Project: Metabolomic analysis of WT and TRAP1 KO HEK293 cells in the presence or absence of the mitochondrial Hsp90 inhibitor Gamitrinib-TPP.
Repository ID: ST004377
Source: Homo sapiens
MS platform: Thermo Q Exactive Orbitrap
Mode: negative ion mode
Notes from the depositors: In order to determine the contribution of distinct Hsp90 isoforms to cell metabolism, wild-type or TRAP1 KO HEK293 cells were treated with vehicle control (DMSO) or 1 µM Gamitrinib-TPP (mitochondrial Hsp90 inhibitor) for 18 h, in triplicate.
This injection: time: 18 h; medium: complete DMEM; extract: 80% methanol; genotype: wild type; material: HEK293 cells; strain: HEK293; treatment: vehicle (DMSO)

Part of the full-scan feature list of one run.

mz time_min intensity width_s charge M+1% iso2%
130.957 9.47 5.1e4 55 - - -
220.945 9.47 4.3e4 31 - - -
227.077 9.47 3.4e4 12 - - -
192.034 9.49 2.1e5 18 1 9 -
157.026 9.49 1.8e5 15 - - -
529.038 9.49 3.9e4 32 - - -
323.096 9.49 3.5e4 13 - - -
236.953 9.49 3.0e4 22 - - -
371.137 9.49 2.8e4 11 - - -
210.932 9.52 2.4e5 29 - - -
246.981 9.52 1.9e5 43 - - -
244.067 9.52 1.9e5 16 - - -
173.057 9.52 8.8e4 13 - - -
262.955 9.52 6.9e4 30 - - -
233.978 9.52 6.2e4 29 - - -
246.110 9.52 3.3e4 13 - - -
214.049 9.54 2.4e5 17 - - -
241.093 9.54 1.5e5 17 - - -
102.056 9.54 9.3e4 30 - - -
286.912 9.54 9.1e4 21 - - -
224.078 9.54 5.0e4 25 - - -
184.059 9.54 3.3e4 11 - - -
99.006 9.56 2.8e5 35 - - -
178.072 9.56 1.7e5 20 - - -
254.961 9.56 1.4e5 36 - - -
447.035 9.56 9.4e4 42 1 27 -
216.046 9.56 7.5e4 17 - - -
284.030 9.56 5.5e4 74 - - -
292.946 9.56 5.3e4 26 - - -
218.963 9.56 4.2e4 31 - - -
336.899 9.56 3.7e4 24 - - -
368.977 9.56 3.5e4 38 - - -
314.928 9.56 2.9e4 33 - - -
173.958 9.58 3.1e5 33 - - -
154.948 9.58 2.3e5 34 - - -
145.062 9.58 6.5e4 13 - - -
142.996 9.58 4.5e4 30 - - -
209.067 9.58 3.1e4 24 - - -
181.065 9.58 2.9e4 13 - - -
235.954 9.61 2.5e5 25 - - -
174.955 9.61 1.8e5 33 - - -
194.906 9.61 1.6e5 35 - - -
143.991 9.61 1.1e5 43 - - -
336.964 9.61 4.6e4 45 - - -
288.909 9.61 4.3e4 22 - - -
278.987 9.61 3.9e4 43 - - -
233.924 9.61 3.8e4 21 - - -
181.010 9.63 1.6e5 31 - - -
204.971 9.63 9.8e4 39 - - -
463.012 9.63 6.2e4 43 - - -
286.974 9.63 5.6e4 42 - - -
205.083 9.63 3.6e4 8 - - -
98.967 9.63 3.5e4 73 - - -
302.948 9.63 2.7e4 32 - - -
313.931 9.65 6.9e4 21 - - -
209.934 9.65 6.6e4 30 - - -
222.135 9.67 1.3e5 26 - - -
152.996 9.67 3.7e4 13 - - -
173.046 9.67 3.1e4 53 - - -
168.030 9.67 2.8e4 33 - - -
365.032 9.69 1.6e5 68 - - -
135.045 9.69 1.3e5 14 - - -
469.030 9.69 6.4e4 40 - - -
369.121 9.69 3.4e4 10 - - -
492.991 9.69 2.8e4 29 - - -
352.105 9.69 2.8e4 47 - - -
299.006 9.72 1.6e5 71 - - -
206.067 9.72 6.7e4 13 - - -
306.027 9.74 4.9e4 27 - - -
131.986 9.74 3.2e4 78 - - -
148.015 9.74 3.0e4 18 - - -
187.098 9.76 3.3e5 32 1 10 -
119.031 9.76 4.4e4 98 - - -
181.029 9.78 2.4e5 13 - - -
263.013 9.78 1.8e5 45 - - -
383.115 9.78 1.0e5 13 - - -
175.072 9.78 9.3e4 14 - - -
224.023 9.78 7.0e4 29 - - -
403.000 9.78 6.2e4 30 - - -
209.004 9.78 5.7e4 21 - - -
137.987 9.78 4.9e4 41 - - -
142.026 9.78 4.9e4 70 - - -
360.990 9.78 4.6e4 38 - - -
427.019 9.78 4.5e4 37 - - -
232.094 9.78 3.8e4 8 - - -
196.029 9.78 3.8e4 10 - - -
426.961 9.78 3.2e4 34 - - -
282.958 9.78 2.8e4 25 - - -
136.052 9.78 2.7e4 31 - - -
140.986 9.80 1.2e5 142 - - -
403.083 9.80 1.2e5 22 1 18 -
252.066 9.80 6.7e4 10 - - -
130.059 9.80 4.2e4 146 - - -
291.008 9.80 3.4e4 30 - - -
131.046 9.80 2.7e4 13 - - -
116.929 9.82 1.4e5 56 - - -
285.026 9.82 5.4e4 65 - - -
328.045 9.82 5.0e4 10 - - -
167.046 9.82 2.7e4 80 - - -
261.059 9.85 3.0e5 25 - - -
246.042 9.85 1.3e5 13 - - -
343.062 9.85 6.7e4 20 - - -
403.071 9.85 4.8e4 29 - - -
299.099 9.85 3.5e4 27 - - -
133.992 9.85 3.5e4 78 - - -
152.002 9.85 3.3e4 17 - - -
369.098 9.85 3.1e4 8 - - -
215.118 9.85 3.1e4 6 - - -
154.995 9.85 2.9e4 72 - - -
153.017 9.87 1.8e5 22 - - -
320.997 9.87 1.4e5 22 - - -
345.016 9.87 1.2e5 40 - - -
171.027 9.87 1.2e5 24 - - -
99.045 9.87 9.8e4 45 - - -
215.042 9.87 9.1e4 19 - - -
135.031 9.87 7.5e4 6 - - -
178.973 9.87 7.0e4 34 - - -
235.020 9.87 5.5e4 20 - - -
280.978 9.87 4.2e4 22 - - -
419.058 9.87 3.6e4 17 - - -
132.947 9.87 2.7e4 8 - - -
84.009 9.87 2.7e4 53 - - -
116.973 9.89 2.9e5 49 - - -
387.026 9.89 2.1e5 36 - - -
238.994 9.89 1.3e5 20 - - -
328.984 9.89 9.4e4 43 - - -
211.040 9.89 7.3e4 13 - - -
307.084 9.89 6.3e4 19 - - -
410.988 9.89 5.6e4 39 - - -
198.976 9.89 5.5e4 22 - - -
214.950 9.89 5.2e4 13 - - -
217.021 9.89 4.2e4 10 - - -
343.050 9.89 3.7e4 17 - - -
89.002 9.89 3.7e4 44 - - -
485.003 9.89 3.4e4 33 - - -
443.010 9.89 3.0e4 19 - - -
170.082 9.89 2.9e4 43 - - -
217.108 9.89 2.9e4 24 - - -
253.031 9.89 2.8e4 13 - - -
383.065 9.89 2.8e4 10 - - -
321.080 9.91 4.2e5 24 - - -
285.083 9.91 2.7e5 14 1 11 -
128.010 9.91 1.7e5 120 - - -
321.068 9.91 1.2e5 19 - - -
215.019 9.91 6.3e4 20 - - -
261.047 9.91 5.3e4 19 - - -
268.068 9.91 5.0e4 22 - - -
243.049 9.91 4.3e4 15 - - -
215.050 9.91 3.6e4 18 - - -
115.029 9.91 3.6e4 31 - - -
359.036 9.91 3.2e4 15 - - -
201.038 9.93 1.2e5 22 - - -
118.970 9.93 8.6e4 73 - - -
72.017 9.93 6.3e4 37 - - -
360.087 9.93 6.2e4 11 - - -
342.086 9.93 4.8e4 10 - - -
425.053 9.93 4.2e4 20 - - -
265.148 9.93 3.1e4 13 - - -
87.020 9.95 4.3e5 88 - - -
243.055 9.95 1.8e5 42 - - -
222.044 9.95 1.8e5 14 - - -
215.022 9.95 1.7e5 27 - - -
179.050 9.95 1.4e5 24 - - -
219.034 9.95 1.1e5 25 - - -
402.108 9.95 9.5e4 15 - - -
360.122 9.95 8.5e4 25 - - -
141.013 9.95 8.3e4 13 - - -
119.031 9.95 5.3e4 20 - - -
139.985 9.95 5.0e4 14 - - -
217.019 9.95 4.8e4 27 - - -
215.115 9.95 4.6e4 18 - - -
449.109 9.95 4.1e4 15 - - -
155.010 9.95 3.5e4 31 - - -
294.057 9.95 3.1e4 7 - - -
337.055 9.97 8.8e4 19 - - -
215.047 9.97 6.2e4 27 - - -
258.982 9.97 5.7e4 30 - - -
179.121 9.97 4.8e4 6 - - -
226.065 9.97 4.6e4 39 - - -
168.030 9.97 3.7e4 17 - - -
267.072 9.97 3.5e4 17 - - -
95.976 9.99 6.3e4 25 - - -
458.075 9.99 5.2e4 10 - - -
392.045 9.99 4.0e4 10 - - -
141.030 10.01 1.6e5 5 - - -
376.071 10.01 1.6e5 11 - - -
215.044 10.01 1.6e5 29 - - -
316.050 10.01 1.2e5 11 - - -
212.055 10.01 1.2e5 13 - - -
234.047 10.01 1.1e5 13 - - -
121.039 10.01 8.0e4 47 - - -
408.162 10.01 5.6e4 12 - - -
171.041 10.01 4.6e4 51 - - -
260.981 10.01 4.5e4 23 - - -
239.023 10.01 3.4e4 28 - - -
294.069 10.03 4.1e5 14 - - -
308.099 10.03 1.5e5 38 - - -
102.028 10.03 1.4e5 43 - - -
159.066 10.03 1.0e5 47 - - -
190.072 10.03 1.0e5 14 - - -
